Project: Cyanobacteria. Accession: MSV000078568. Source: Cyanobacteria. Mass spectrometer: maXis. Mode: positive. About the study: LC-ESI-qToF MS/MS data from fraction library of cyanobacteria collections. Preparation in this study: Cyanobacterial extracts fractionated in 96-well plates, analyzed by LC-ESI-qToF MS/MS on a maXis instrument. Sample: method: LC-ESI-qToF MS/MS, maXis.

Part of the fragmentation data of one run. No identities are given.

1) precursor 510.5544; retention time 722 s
mass,INTENSITY
156.071,4
226.955,7
228.242,4
242.930,4
244.126,4
244.982,3
254.287,12
254.318,4
255.288,5
282.314,9
283.314,4
285.329,3
286.307,5
338.376,3
371.171,3
441.294,5
463.260,3
471.102,4
477.787,5
492.554,11
493.558,4
507.323,14
507.573,5
507.798,10
508.239,4
508.332,10
508.582,72
510.562,100

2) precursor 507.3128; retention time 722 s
mass,INTENSITY
109.086,34
238.250,41
254.286,70
265.962,82
268.303,42
269.297,37
282.315,42
284.298,45
286.312,98
286.895,39
304.977,37
313.756,45
371.175,44
391.192,36
398.421,34
423.132,34
437.238,100
438.249,66
441.297,44
450.506,34
467.218,51
469.323,46
492.547,73
504.276,35
504.328,37
504.505,37
505.496,37
505.523,62

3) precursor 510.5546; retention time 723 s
mass,INTENSITY
129.992,3
140.146,4
227.151,3
240.263,3
254.284,8
255.287,3
259.277,3
265.955,3
271.328,4
281.048,3
282.310,8
283.321,3
288.145,3
288.318,4
306.963,3
332.179,3
352.395,4
441.296,5
464.523,3
473.085,3
487.786,3
492.551,12
493.550,5
507.322,6
507.804,8
508.331,8
508.581,69
510.558,100

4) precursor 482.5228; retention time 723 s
mass,INTENSITY
200.095,4
226.253,4
226.953,8
240.278,4
254.282,7
271.152,5
281.946,4
289.688,4
331.172,4
341.353,4
377.202,4
379.114,4
413.269,4
415.255,4
419.132,4
439.139,4
439.460,4
441.293,20
442.301,5
464.521,4
465.518,7
479.044,4
479.239,4
480.226,4
480.509,4
480.558,7
480.778,5
482.528,100

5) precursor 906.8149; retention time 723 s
mass,INTENSITY
144.080,11
158.959,18
226.950,100
242.929,11
265.966,17
294.940,23
300.966,14
311.945,11
353.262,10
362.925,48
364.007,12
375.253,11
430.911,32
441.954,11
469.928,20
494.560,14
494.567,17
527.813,13
566.882,32
571.744,11
586.091,14
634.876,27
640.052,14
702.856,39
770.845,14
838.833,11
903.563,46
904.567,29

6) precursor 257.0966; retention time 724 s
mass,INTENSITY
133.086,9
184.116,11
190.901,8
191.025,7
210.990,7
212.987,7
236.052,9
239.141,9
255.147,11
257.098,100

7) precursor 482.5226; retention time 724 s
mass,INTENSITY
184.886,4
185.081,4
209.216,4
212.232,4
226.249,6
242.281,4
245.111,4
254.281,6
255.292,7
258.281,4
268.307,4
281.004,4
282.310,4
313.331,4
343.150,4
360.152,4
379.086,5
401.324,4
411.220,5
441.294,21
442.302,13
446.278,5
476.273,5
479.212,5
479.256,6
480.501,7
480.543,12
482.527,100

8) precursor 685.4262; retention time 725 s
mass,INTENSITY
150.124,20
158.966,6
208.937,5
221.082,6
226.954,17
257.097,6
266.023,5
271.072,6
362.929,7
430.912,6
430.942,5
550.987,6
571.325,6
578.962,5
588.183,6
613.320,6
615.350,6
619.296,5
619.524,5
632.330,6
650.917,5
669.392,5
672.454,5
683.147,7
683.428,100
683.516,10
683.694,6
685.427,79

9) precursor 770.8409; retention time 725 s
mass,INTENSITY
99.082,6
150.126,6
158.963,19
200.946,6
226.950,100
227.955,6
265.966,6
282.822,6
294.927,6
297.006,6
298.022,6
315.300,7
318.247,6
337.141,7
362.927,34
367.898,6
430.909,26
431.928,6
498.507,5
498.898,27
499.018,6
499.890,8
515.088,6
566.883,14
567.905,6
634.887,11
636.863,6
767.808,6

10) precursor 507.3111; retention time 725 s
mass,INTENSITY
183.188,17
226.957,18
240.275,18
242.284,18
250.217,17
254.285,35
255.288,17
256.260,28
256.313,20
257.304,25
270.313,32
271.163,20
281.011,17
282.312,42
286.309,25
297.291,18
301.972,19
304.967,19
396.340,17
437.232,100
441.243,18
441.293,38
441.757,19
464.518,18
492.548,56
501.359,22
504.444,17
505.423,18

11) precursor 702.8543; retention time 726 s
mass,INTENSITY
90.978,12
133.096,10
150.126,10
158.964,44
158.988,10
165.017,9
184.891,10
216.920,10
223.953,12
226.951,100
335.193,9
362.925,57
388.840,9
403.280,10
430.913,90
431.922,12
432.911,12
458.878,10
481.581,10
482.525,10
498.897,53
566.887,9
670.005,12
676.450,10
699.390,14
699.601,9
700.593,9
700.979,13

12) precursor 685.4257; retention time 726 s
mass,INTENSITY
135.173,8
143.186,9
150.127,25
205.035,7
226.953,15
242.948,7
243.941,12
265.969,11
296.331,7
296.907,7
297.274,7
316.216,8
319.189,9
331.179,7
332.168,8
343.227,9
362.956,8
379.916,9
391.155,7
430.928,8
522.593,8
546.140,9
566.885,8
577.656,7
614.347,7
683.352,8
683.427,88
685.432,100

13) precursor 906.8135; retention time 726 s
mass,INTENSITY
90.980,10
158.964,22
226.950,100
227.949,10
235.093,12
256.964,9
266.046,11
284.263,13
294.938,13
355.203,9
362.923,23
430.911,30
476.250,10
494.560,19
498.899,22
510.565,14
525.292,9
566.875,22
567.889,9
622.401,12
634.874,37
700.881,9
702.861,31
770.853,19
873.285,9
903.089,9
903.568,37
904.565,17

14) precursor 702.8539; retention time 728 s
mass,INTENSITY
90.979,8
158.963,21
167.991,7
184.895,8
226.952,100
232.977,6
242.924,8
257.092,7
265.961,6
294.937,11
307.194,7
362.923,24
430.912,50
431.920,9
469.332,7
481.259,8
498.901,31
554.902,7
566.893,9
569.300,7
596.998,6
634.923,7
698.989,8
699.400,10
699.971,7
700.456,8
701.115,7
702.863,7

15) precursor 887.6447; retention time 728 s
mass,INTENSITY
158.965,14
226.953,33
227.953,7
243.933,7
253.182,7
313.184,7
347.218,7
351.190,9
362.916,13
418.929,7
431.916,10
447.895,10
466.533,24
467.534,38
478.099,7
494.557,12
498.904,8
510.561,7
524.609,8
549.752,8
734.448,7
754.710,10
775.535,11
776.528,9
817.449,7
818.539,9
885.297,8
887.654,100

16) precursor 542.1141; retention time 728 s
mass,INTENSITY
132.079,10
149.063,10
254.286,9
268.304,9
301.056,9
315.188,10
320.874,9
337.138,10
337.855,10
344.011,9
377.161,11
441.767,12
447.891,9
458.935,13
467.149,10
468.802,14
474.290,10
507.097,10
507.313,12
508.306,10
509.266,10
510.268,10
533.550,11
539.270,12
539.586,24
539.839,13
540.144,11
542.117,100

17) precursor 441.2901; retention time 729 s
mass,INTENSITY
121.098,7
137.117,6
205.075,5
217.111,6
226.969,7
231.082,4
251.049,5
259.062,7
261.164,7
315.158,6
371.052,5
371.162,9
372.168,8
372.967,6
386.932,5
399.247,5
407.244,8
432.753,5
438.240,19
438.319,5
438.354,4
439.107,7
439.241,9
439.507,6
441.294,100

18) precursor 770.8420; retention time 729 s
mass,INTENSITY
129.992,9
158.963,24
159.969,8
167.030,9
197.972,8
226.952,100
227.975,9
265.968,16
294.941,12
300.968,7
362.925,31
382.369,8
397.198,9
430.908,46
441.868,7
455.276,8
494.571,8
498.904,28
502.003,8
510.570,8
566.884,44
634.876,14
636.893,8
701.742,8
703.404,8
725.587,9
754.431,8
769.213,8

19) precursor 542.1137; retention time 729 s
mass,INTENSITY
122.094,26
130.008,23
134.028,23
149.044,24
158.966,27
165.091,24
205.044,23
266.966,28
268.096,24
268.943,29
270.974,43
271.987,23
283.007,24
313.343,24
324.366,24
336.938,28
347.122,24
367.175,26
369.283,24
393.206,26
463.200,24
467.532,23
481.264,27
507.297,47
507.815,24
538.584,93
540.588,47
542.122,100

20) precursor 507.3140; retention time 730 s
mass,INTENSITY
165.022,21
200.095,18
216.930,21
233.078,18
240.266,18
243.119,18
254.285,81
255.280,18
256.300,37
258.275,68
270.314,31
281.236,20
282.314,100
283.319,19
286.312,24
384.325,18
423.480,35
437.236,64
441.293,27
452.693,18
492.550,92
493.541,24
504.516,39
505.310,24
505.376,20
505.460,19
505.540,21
505.581,37

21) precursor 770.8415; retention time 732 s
mass,INTENSITY
109.091,8
158.964,19
226.953,100
233.112,7
265.968,9
277.146,8
337.152,7
340.268,7
362.927,42
364.934,7
401.941,11
430.914,43
437.887,8
441.271,7
461.024,7
498.900,25
499.929,7
502.054,7
510.567,7
566.893,22
634.877,42
635.877,15
689.426,7
702.619,14
702.865,24
767.492,10
768.637,11
770.846,20

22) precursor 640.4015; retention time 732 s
mass,INTENSITY
105.937,36
111.047,43
135.000,38
198.220,39
226.951,89
233.115,42
261.129,39
266.964,40
269.255,40
283.306,40
296.336,53
299.270,49
302.179,42
311.297,38
330.236,42
370.965,38
430.921,46
449.204,39
467.534,53
469.955,39
498.909,54
508.931,39
513.274,41
537.910,51
570.336,46
572.305,39
637.560,47
638.686,100

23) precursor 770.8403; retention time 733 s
mass,INTENSITY
129.990,7
133.088,9
158.966,14
184.890,8
199.092,8
226.951,100
227.954,8
242.934,7
276.137,7
294.934,7
345.257,7
362.927,23
430.913,39
431.034,8
447.897,7
469.921,9
487.376,7
498.896,37
502.536,8
515.896,7
517.670,8
566.892,33
567.876,7
574.368,8
634.873,11
702.874,7
768.386,8
770.836,10

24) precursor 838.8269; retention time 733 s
mass,INTENSITY
97.094,10
158.964,17
173.080,8
226.951,100
243.937,11
265.962,33
292.985,11
294.935,15
298.932,8
308.896,9
363.926,9
392.359,8
430.911,38
472.893,8
510.778,9
537.912,8
550.384,8
566.889,43
568.903,8
588.115,9
620.911,9
634.883,22
637.852,8
702.607,8
702.864,36
751.397,9
770.852,13
772.478,7

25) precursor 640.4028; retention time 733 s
mass,INTENSITY
108.079,28
132.989,28
158.968,40
183.100,35
198.043,28
226.951,100
265.971,30
282.316,48
283.267,70
291.230,30
336.924,41
368.936,32
371.166,31
383.247,34
406.366,30
430.920,49
478.523,29
504.940,43
520.574,33
553.289,37
566.909,36
569.319,74
597.297,30
605.912,36
636.872,32
637.373,34
638.619,33
638.689,35

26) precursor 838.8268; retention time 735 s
mass,INTENSITY
122.097,5
158.963,16
173.074,5
174.087,6
226.952,100
227.957,5
243.948,5
294.948,5
311.292,5
334.932,5
359.957,5
362.933,15
430.907,27
461.039,6
466.547,5
498.900,8
556.417,5
566.885,15
567.886,5
634.875,18
682.033,5
702.859,16
703.862,7
704.874,5
706.188,5
770.857,7
771.480,9
836.853,5

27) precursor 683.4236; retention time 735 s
mass,INTENSITY
107.968,8
127.039,5
150.132,7
158.960,13
161.015,6
226.951,24
230.128,8
261.087,8
298.284,6
311.304,8
378.991,7
427.268,6
441.295,6
463.902,6
495.263,6
522.594,6
523.580,8
530.920,5
549.346,7
596.399,7
619.427,6
637.453,6
679.551,7
679.722,6
680.547,6
680.630,7
680.760,5
683.430,100

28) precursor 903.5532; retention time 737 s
mass,INTENSITY
132.990,12
158.962,21
205.191,11
226.949,100
227.952,10
239.094,9
243.938,9
283.264,10
285.015,10
311.296,9
355.061,9
362.925,20
363.939,11
388.011,11
430.910,28
466.535,16
467.531,13
496.907,10
498.901,17
510.549,14
515.241,9
566.884,12
603.039,11
634.874,42
702.863,21
838.812,17
900.841,12
903.560,46

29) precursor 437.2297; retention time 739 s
mass,INTENSITY
165.009,6
167.002,5
169.045,6
231.104,5
234.136,8
243.119,6
258.761,5
286.308,6
300.982,5
301.171,5
369.229,8
371.156,6
372.164,6
375.272,5
434.285,9
435.202,4
435.289,9
437.235,100

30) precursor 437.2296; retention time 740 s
mass,INTENSITY
188.987,5
226.950,6
230.979,4
300.967,5
301.178,4
315.170,4
320.854,4
360.213,5
375.268,4
434.194,3
434.288,10
435.223,5
435.284,9
437.234,100

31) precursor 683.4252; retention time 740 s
mass,INTENSITY
122.092,7
158.960,10
175.120,5
183.121,6
184.894,6
199.063,7
200.100,6
227.955,10
270.983,6
275.927,5
285.069,6
306.172,7
361.090,7
362.925,5
384.016,6
384.145,7
491.295,6
493.229,6
537.907,6
550.773,5
596.821,5
597.293,5
597.556,6
598.325,8
646.877,6
680.457,6
681.413,8
683.429,100

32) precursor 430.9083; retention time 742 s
mass,INTENSITY
149.024,4
155.088,3
158.014,3
158.963,16
160.914,3
177.117,8
221.106,4
223.207,4
226.952,100
227.952,7
228.952,3
229.962,3
263.143,3
293.086,3
311.296,7
332.311,3
339.383,3
359.863,3
361.152,3
362.926,7
365.199,3
415.254,5
428.286,3
428.718,3
429.167,7
429.247,8
429.286,8
429.318,17

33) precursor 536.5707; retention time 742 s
mass,INTENSITY
102.095,26
122.097,25
129.988,32
197.976,22
226.952,66
249.158,29
254.289,21
265.962,100
271.321,23
284.297,42
299.066,38
323.815,22
333.949,35
358.954,21
439.199,32
454.037,21
469.924,25
471.811,27
472.282,29
482.523,23
485.781,23
491.324,25
493.374,24
516.560,23
533.346,31
534.336,38
534.587,49
534.678,21

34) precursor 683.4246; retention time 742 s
mass,INTENSITY
107.977,7
129.990,6
147.996,7
158.962,12
218.922,8
226.952,7
242.923,6
265.976,7
270.300,6
272.987,8
283.270,7
315.942,6
330.254,6
414.903,6
415.199,6
439.191,7
442.291,6
464.268,6
533.138,8
552.309,8
555.011,7
597.329,6
613.346,9
614.353,6
615.334,6
663.456,6
679.471,10
683.433,100

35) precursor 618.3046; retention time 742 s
mass,INTENSITY
175.118,7
191.141,10
204.085,7
226.948,7
278.151,7
282.318,6
299.026,9
315.059,100
316.060,13
317.054,33
318.053,7
333.068,71
334.072,24
335.068,27
521.225,79
522.234,14
523.222,53
523.308,7
524.221,9
525.230,8
572.480,6
577.285,89
577.443,7
578.286,41
579.287,39
580.284,18
615.077,9
616.448,7

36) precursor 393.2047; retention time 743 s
mass,INTENSITY
149.026,4
158.961,11
226.952,4
257.073,4
265.965,4
313.145,3
323.048,4
325.273,3
355.147,4
375.218,4
390.258,4
391.112,3
391.213,7
391.277,5
393.209,100

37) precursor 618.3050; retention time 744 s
mass,INTENSITY
123.110,7
191.143,9
199.099,7
219.092,9
226.953,6
243.939,6
260.078,6
271.076,8
271.114,6
287.103,12
299.020,9
315.056,71
316.062,9
317.053,50
333.066,96
334.068,11
335.067,43
336.065,7
521.222,64
522.222,12
523.221,38
524.225,9
562.248,7
564.248,6
577.283,100
578.287,43
579.283,26
580.286,18

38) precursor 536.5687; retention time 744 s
mass,INTENSITY
122.105,8
129.986,7
158.966,9
190.088,8
226.955,10
230.988,11
242.117,11
254.291,9
265.962,47
284.293,20
284.337,8
285.315,12
304.885,9
332.967,9
336.798,8
367.200,8
387.182,7
428.218,9
493.557,13
494.533,8
497.238,9
518.569,13
533.372,16
533.584,13
534.553,19
534.794,7
534.828,7
536.575,100

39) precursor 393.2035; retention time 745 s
mass,INTENSITY
90.974,5
149.031,5
158.964,14
186.891,4
209.118,3
222.118,5
226.953,4
229.086,4
230.129,4
240.271,5
250.153,4
256.033,5
256.970,4
322.081,4
332.955,5
334.212,4
337.155,3
355.265,3
362.188,4
362.694,4
376.181,4
377.154,4
390.253,4
391.167,3
391.193,7
391.258,4
393.207,100

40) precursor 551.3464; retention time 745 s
mass,INTENSITY
107.968,8
199.101,10
215.065,7
226.948,13
241.306,9
254.281,17
255.282,11
265.955,7
268.299,8
282.308,11
293.306,7
296.329,7
311.287,7
417.238,11
464.524,11
481.262,21
482.251,10
492.545,72
493.549,45
508.538,86
509.547,23
510.607,11
515.905,8
534.562,16
548.462,9
548.567,9
549.354,9
551.350,100

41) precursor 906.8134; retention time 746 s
mass,INTENSITY
80.975,13
158.963,44
219.069,10
226.951,100
227.956,12
265.979,11
283.262,18
294.940,10
296.942,10
299.162,11
362.926,60
390.928,12
430.911,34
498.906,41
521.256,16
544.557,10
566.891,19
627.089,11
634.870,47
692.824,13
702.860,21
717.045,10
728.812,10
770.856,22
896.846,11
903.566,51
904.570,48
906.810,13

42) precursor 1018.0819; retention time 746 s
mass,INTENSITY
210.989,5
226.950,17
265.962,7
270.925,5
270.981,9
315.184,6
363.936,5
430.908,10
433.130,5
469.919,5
492.549,6
494.584,5
498.904,5
508.545,30
508.577,18
509.553,9
510.560,100
511.566,41
511.616,5
512.573,18
522.634,6
548.544,4
727.684,5
741.868,8
750.140,5
882.853,6
886.618,4
988.777,5

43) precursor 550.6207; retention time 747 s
mass,INTENSITY
109.101,8
155.074,7
158.964,7
185.079,7
186.083,7
254.281,14
257.272,7
265.973,7
268.299,9
282.289,10
284.289,8
310.319,10
345.889,8
442.727,7
481.268,30
482.267,20
485.181,7
487.226,7
492.551,100
493.555,30
494.553,10
503.242,8
508.547,93
509.551,14
509.686,9
510.557,7
548.369,9
550.624,92

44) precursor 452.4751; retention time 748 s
mass,INTENSITY
102.089,86
116.060,75
133.980,62
184.890,47
186.091,64
200.203,54
226.952,71
228.233,97
229.245,51
243.291,47
256.266,54
256.293,61
284.295,100
318.921,57
390.677,63
406.406,55
409.246,68
413.174,55
420.256,51
449.182,62
449.278,46
449.381,47
450.218,59
450.268,54
450.423,61

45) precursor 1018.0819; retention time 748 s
mass,INTENSITY
158.961,3
226.951,15
240.261,4
268.971,5
282.961,3
313.291,4
325.057,3
362.927,5
379.915,3
430.915,6
447.898,3
466.539,3
469.959,3
492.555,5
498.893,4
508.544,27
509.551,5
510.561,100
511.565,37
511.692,3
512.565,9
747.986,5
779.661,3
815.013,4
817.543,3
953.824,4
1015.732,4
1018.093,5

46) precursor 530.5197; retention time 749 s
mass,INTENSITY
122.095,12
158.966,25
177.120,16
226.951,100
228.943,13
243.942,12
256.959,12
265.961,17
282.325,21
283.262,14
294.940,14
300.985,15
329.119,15
329.173,17
340.388,19
362.918,33
405.086,14
430.915,26
445.187,15
473.260,12
498.891,12
515.438,13
523.326,14
527.273,9
527.400,12
528.554,33

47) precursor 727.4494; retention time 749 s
mass,INTENSITY
122.095,7
138.934,7
150.144,6
158.962,11
159.966,6
184.979,7
205.977,6
226.956,24
252.873,11
253.956,7
265.953,9
281.009,6
375.929,9
412.983,10
430.929,7
456.929,6
510.551,6
617.394,6
631.418,7
658.365,7
685.440,25
686.429,8
723.621,9
723.937,7
724.644,7
725.437,8
725.589,6
727.460,100

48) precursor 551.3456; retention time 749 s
mass,INTENSITY
105.080,8
135.002,8
198.965,9
200.104,7
209.044,9
256.263,7
268.300,7
270.310,7
282.310,7
297.344,9
316.940,9
326.337,8
350.669,7
372.153,7
445.834,7
453.180,8
461.292,9
481.262,17
482.263,17
492.549,100
493.552,28
508.544,93
509.547,40
510.540,9
521.370,9
548.477,7
549.341,13
551.351,50

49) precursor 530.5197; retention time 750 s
mass,INTENSITY
90.985,3
129.990,3
158.965,4
189.083,2
192.122,3
201.254,3
226.951,23
230.926,3
232.131,3
243.939,3
256.949,3
278.981,3
290.255,3
311.946,3
325.049,4
362.926,5
363.162,4
392.974,3
397.099,3
398.111,3
401.139,3
405.147,3
414.652,3
424.173,3
498.914,3
527.295,4
528.864,4
530.527,100

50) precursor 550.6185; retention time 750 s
mass,INTENSITY
156.084,7
226.951,10
250.864,6
254.289,8
268.294,10
277.961,9
282.308,8
283.319,7
284.296,6
290.723,6
296.329,6
298.350,7
303.148,6
312.289,6
339.343,6
464.519,7
480.427,8
481.263,27
492.550,53
493.553,25
508.379,7
508.545,100
509.546,55
532.531,6
548.028,6
548.356,7
548.605,11
548.872,7

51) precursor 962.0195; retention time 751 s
mass,INTENSITY
217.946,7
226.849,8
226.954,19
254.292,10
305.745,7
307.746,8
311.289,7
417.217,7
430.908,9
430.951,9
452.478,30
452.745,11
453.491,12
457.332,8
464.911,7
466.819,9
492.556,8
493.550,7
508.549,28
509.543,8
510.561,100
511.563,47
511.943,7
534.600,7
544.586,7
601.193,8
892.259,8
960.175,10
